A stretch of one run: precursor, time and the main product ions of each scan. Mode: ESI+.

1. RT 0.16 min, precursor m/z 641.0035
tall [above 40% of base peak]	602.0190

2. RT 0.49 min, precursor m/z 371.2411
tall [above 40% of base peak]	118.0865; 195.1127; 254.1611
medium [10-40%]	255.1617
short [below 10%]	98.0605; 196.1138; 229.9188; 237.0708

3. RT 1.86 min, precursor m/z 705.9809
tall [above 40% of base peak]	644.0106
medium [10-40%]	602.0230; 645.0104; 705.9763
short [below 10%]	622.0252; 685.9763

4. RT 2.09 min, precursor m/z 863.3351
tall [above 40% of base peak]	863.3334
short [below 10%]	550.2056; 622.0313

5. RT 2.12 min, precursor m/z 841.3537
tall [above 40% of base peak]	143.0698
medium [10-40%]	97.0300; 161.0805; 185.0805; 203.0920; 221.1026; 261.1342; 279.1423
short [below 10%]	85.0298; 144.0709; 145.0490; 167.0727; 183.0844; 243.1226

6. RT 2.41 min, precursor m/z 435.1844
tall [above 40% of base peak]	433.2034; 435.1825
medium [10-40%]	223.0704; 361.1476
short [below 10%]	116.0709; 147.0425; 202.1107; 206.0871; 248.1351; 287.1118; 320.0898; 417.1716; 432.2192; 433.2924

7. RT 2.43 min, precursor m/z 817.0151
tall [above 40% of base peak]	419.0039; 421.0013
medium [10-40%]	221.0192; 238.9848; 420.0074; 422.0039; 422.9991
short [below 10%]	223.0176; 240.9824; 424.0009

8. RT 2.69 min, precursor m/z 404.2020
tall [above 40% of base peak]	404.2012
short [below 10%]	89.0593; 99.0449; 111.0484; 122.0635; 133.0873; 160.0756; 233.0689; 277.0946; 331.1735; 347.1660; 349.1817; 401.1892; 401.6938

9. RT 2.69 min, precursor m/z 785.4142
tall [above 40% of base peak]	785.4141
short [below 10%]	783.3185

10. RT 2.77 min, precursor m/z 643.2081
tall [above 40% of base peak]	322.1079
medium [10-40%]	307.0847; 323.1111
short [below 10%]	308.0880; 324.1138

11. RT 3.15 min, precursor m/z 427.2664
tall [above 40% of base peak]	427.2657
medium [10-40%]	151.0386; 425.2518
short [below 10%]	133.0639; 137.0600; 151.0745; 202.1074; 273.2229; 304.1143; 321.0970; 336.1248; 337.2336; 381.1177; 425.2123

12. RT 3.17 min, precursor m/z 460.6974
tall [above 40% of base peak]	336.1237
medium [10-40%]	292.0983; 320.0917; 321.0989; 337.1253; 338.1292; 344.1773; 404.1976
short [below 10%]	306.0767; 322.1044; 331.1695; 389.2535; 390.1817; 459.1418

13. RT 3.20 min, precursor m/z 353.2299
tall [above 40% of base peak]	151.0396; 205.0861
medium [10-40%]	145.0649; 173.0597; 177.0917; 190.0627; 233.0817; 296.1043; 300.0997; 311.1271; 353.2311
short [below 10%]	264.0789; 279.1017; 329.1401

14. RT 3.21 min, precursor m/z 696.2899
tall [above 40% of base peak]	151.0393; 336.1237
medium [10-40%]	137.0597; 259.0973; 262.1068; 337.1282; 369.1966; 387.2052
short [below 10%]	152.0424; 193.0509; 277.0885; 309.1114; 321.1029; 471.1425

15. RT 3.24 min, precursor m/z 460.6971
tall [above 40% of base peak]	336.1234
medium [10-40%]	292.0973; 320.0923; 321.0998; 337.1266; 344.1764; 360.2075; 404.1971
short [below 10%]	306.0768; 322.1030; 331.1685; 346.1912; 390.1820; 419.2204

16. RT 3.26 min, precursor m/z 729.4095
tall [above 40% of base peak]	151.0388; 336.1241
medium [10-40%]	137.0597; 152.0425; 337.1255; 379.1156
short [below 10%]	259.0945; 301.1545; 375.1428; 381.1266; 462.2086; 499.2592; 503.1694; 539.1050

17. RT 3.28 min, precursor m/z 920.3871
tall [above 40% of base peak]	336.1235
medium [10-40%]	337.1265
short [below 10%]	151.0385; 322.1086; 338.1299

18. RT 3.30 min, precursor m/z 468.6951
tall [above 40% of base peak]	336.1235
medium [10-40%]	297.1236; 320.0922; 321.0999; 337.1265; 450.2029
short [below 10%]	292.0972; 298.1277; 299.1389; 306.0762; 322.1028; 378.1821; 451.2075; 460.1848

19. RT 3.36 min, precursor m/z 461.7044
tall [above 40% of base peak]	336.1234
medium [10-40%]	292.0963; 320.0937; 321.0999; 337.1262; 344.1766; 360.2068; 404.1977
short [below 10%]	297.1216; 306.0738; 322.1033; 346.1932; 390.1825; 403.1854

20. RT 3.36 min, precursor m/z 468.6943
tall [above 40% of base peak]	336.1234
medium [10-40%]	297.1231; 320.0923; 321.0993; 337.1264; 450.2046; 460.1868
short [below 10%]	292.0960; 299.1382; 306.0754; 322.1039; 338.1299; 451.2051; 461.1930

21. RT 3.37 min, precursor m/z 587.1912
tall [above 40% of base peak]	151.0392
medium [10-40%]	255.1020; 283.0966; 407.1500; 584.1613
short [below 10%]	152.0432; 195.0813; 227.1068; 256.1057; 284.1013; 336.1239; 408.1526; 464.2180; 585.1616

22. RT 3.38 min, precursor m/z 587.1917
tall [above 40% of base peak]	151.0391
medium [10-40%]	152.0429; 255.1018; 283.0966; 407.1494
short [below 10%]	195.0794; 223.0757; 227.1086; 284.1003; 336.1246; 389.1384; 408.1521; 466.2318; 584.1627

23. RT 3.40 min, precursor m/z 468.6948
tall [above 40% of base peak]	336.1227
medium [10-40%]	320.0927; 321.0989; 337.1259
short [below 10%]	148.0772; 166.0872; 285.1214; 292.0945; 297.1250; 299.1390; 306.0755; 322.1025; 450.2002; 460.1907

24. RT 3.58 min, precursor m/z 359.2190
tall [above 40% of base peak]	119.0852
medium [10-40%]	91.0537; 242.2111; 359.2178
short [below 10%]	104.0653; 117.0708; 120.0909; 135.0431; 137.0618; 151.0386; 173.1326; 181.0841; 270.2457; 341.1728

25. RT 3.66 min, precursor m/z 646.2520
tall [above 40% of base peak]	297.1124
medium [10-40%]	137.0598; 187.0756; 201.0911; 298.1158; 321.1118; 333.1126; 335.1282
short [below 10%]	175.0751; 265.0866; 299.1267; 336.1270; 347.1288; 521.1962

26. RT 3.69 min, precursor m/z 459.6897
tall [above 40% of base peak]	297.1235; 336.1229
medium [10-40%]	292.0967; 298.1270; 299.1383; 320.0932; 321.0991; 337.1271; 457.1261
short [below 10%]	293.1024; 304.0977; 306.0756; 322.1018; 414.1063

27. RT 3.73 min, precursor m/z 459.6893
tall [above 40% of base peak]	297.1239; 336.1233
medium [10-40%]	292.0973; 298.1269; 320.0923; 321.0995; 337.1268
short [below 10%]	269.1288; 293.1003; 299.1381; 304.0978; 306.0773; 322.1028; 338.1290

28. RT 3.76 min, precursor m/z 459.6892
tall [above 40% of base peak]	297.1236; 336.1235
medium [10-40%]	292.0979; 298.1272; 320.0927; 321.0996; 337.1269
short [below 10%]	269.1276; 293.0993; 299.1371; 304.0967; 306.0770; 322.1029; 338.1274

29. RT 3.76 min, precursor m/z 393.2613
tall [above 40% of base peak]	393.2616
medium [10-40%]	118.0492; 133.1003; 151.0386; 173.1348; 194.1297; 215.1812; 333.2444; 355.2635; 391.2457
short [below 10%]	161.1315; 163.1469; 185.1324; 211.1450

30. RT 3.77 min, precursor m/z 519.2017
tall [above 40% of base peak]	233.0811
medium [10-40%]	151.0393; 205.0861; 234.0840; 473.1971; 517.3496
short [below 10%]	137.0586; 175.0737; 187.0768; 189.0895; 259.0952; 311.1246; 336.1281; 474.2010
